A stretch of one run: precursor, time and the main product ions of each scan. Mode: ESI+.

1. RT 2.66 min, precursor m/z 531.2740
- 111.0442: 8
- 119.0856: 296
- 133.0641: 94
- 135.0805: 8
- 199.1130: 8
- 201.0419: 12
- 235.1488: 31
- 237.1662: 12
- 243.1017: 24
- 261.1100: 9
- 263.1278: 59
- 279.1255: 9
- 307.1178: 45
- 397.2016: 82
- 411.1830: 55
- 413.3255: 309
- 449.3957: 12
- 531.2767: 1000

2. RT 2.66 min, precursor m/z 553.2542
- 235.1468: 25
- 263.1262: 51
- 307.1180: 40
- 397.2046: 84
- 411.1855: 67
- 413.3246: 144
- 531.2738: 1000
- 553.2571: 456

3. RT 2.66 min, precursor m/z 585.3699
- 195.0354: 142
- 263.1267: 48
- 307.1136: 28
- 397.2057: 73
- 411.1832: 41
- 413.3263: 108
- 531.2152: 22
- 531.2754: 961
- 531.3541: 28
- 531.4011: 27
- 553.1926: 30
- 553.2568: 1000
- 553.4055: 45

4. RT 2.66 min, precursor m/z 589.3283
- 59.0628: 359
- 195.0342: 113
- 201.0441: 56
- 219.0547: 24
- 263.1292: 27
- 395.0750: 173
- 397.2066: 33
- 411.1826: 27
- 413.3225: 37
- 524.9707: 17
- 531.2788: 507
- 531.3534: 20
- 553.2575: 563
- 553.4042: 23
- 585.1755: 26
- 585.3737: 49
- 585.4851: 45
- 589.3289: 1000

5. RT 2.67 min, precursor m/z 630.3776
- 100.1103: 33
- 119.0850: 34
- 133.0632: 24
- 195.0342: 44
- 201.0429: 38
- 219.0549: 58
- 395.0727: 167
- 397.2009: 73
- 411.1882: 44
- 413.3187: 56
- 531.2776: 528
- 531.3119: 23
- 553.2585: 380
- 585.3768: 21
- 589.3286: 1000
- 589.4135: 23
- 589.4316: 26
- 630.3840: 428

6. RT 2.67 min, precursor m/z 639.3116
- 337.0241: 15
- 338.0275: 17
- 339.0291: 12
- 393.0869: 10
- 394.0904: 15
- 395.0913: 19
- 470.1204: 10
- 471.1249: 13
- 526.1844: 43
- 527.1880: 77
- 531.2787: 33
- 553.2578: 16
- 582.2471: 102
- 583.2506: 369
- 589.3280: 46
- 630.3837: 26
- 637.2943: 9
- 639.3137: 1000

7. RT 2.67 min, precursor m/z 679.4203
- 337.0260: 51
- 338.0282: 51
- 339.0321: 38
- 393.0866: 29
- 394.0903: 48
- 395.0917: 41
- 470.1237: 29
- 471.1285: 46
- 526.1851: 109
- 527.1876: 264
- 581.2471: 23
- 582.2479: 227
- 583.2513: 755
- 630.3832: 22
- 637.3086: 38
- 638.3146: 133
- 639.3154: 1000
- 679.4214: 532

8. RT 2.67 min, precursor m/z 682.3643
- 337.0246: 15
- 339.0282: 11
- 393.0863: 13
- 394.0937: 13
- 395.0923: 17
- 525.1751: 30
- 526.1852: 33
- 527.1852: 67
- 581.2432: 77
- 582.2473: 86
- 583.2518: 227
- 637.3061: 181
- 638.3093: 89
- 639.3105: 393
- 679.4198: 526
- 680.2112: 15
- 682.3652: 1000

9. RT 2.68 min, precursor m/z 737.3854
- 100.1120: 156
- 101.1149: 42
- 525.1823: 36
- 527.1933: 22
- 581.2421: 86
- 582.2391: 35
- 583.2520: 109
- 637.3085: 203
- 638.3096: 47
- 639.3162: 125
- 679.4198: 221
- 682.3639: 832
- 699.5134: 39
- 724.3755: 1000
- 724.4355: 23

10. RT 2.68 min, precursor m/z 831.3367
- 195.0359: 896
- 682.3659: 29
- 724.3787: 35
- 737.4172: 161
- 831.3392: 1000

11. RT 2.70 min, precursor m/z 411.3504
- 195.0364: 130
- 217.0187: 1000
- 311.0007: 22
- 313.2719: 21
- 329.0074: 54
- 353.2684: 552
- 371.0558: 153
- 411.3486: 52

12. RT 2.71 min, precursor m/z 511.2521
- 184.0737: 21
- 194.9930: 23
- 195.0376: 39
- 217.0186: 1000
- 329.0088: 22
- 353.2687: 379
- 371.0580: 105
- 377.2001: 123
- 411.0472: 110
- 411.2723: 43
- 411.2969: 23
- 411.3487: 45
- 451.2360: 536
- 511.2561: 139

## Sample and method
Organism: Mus musculus
This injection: material: plasma; time: 10.4 months of age; treatment: western diet (maternal); method: QTOF positive mode
Title: Metabolomics Workbench ST000779 - GNPS - Lipidomics pilot project for mice exposure to bisphenol A and high fat diets
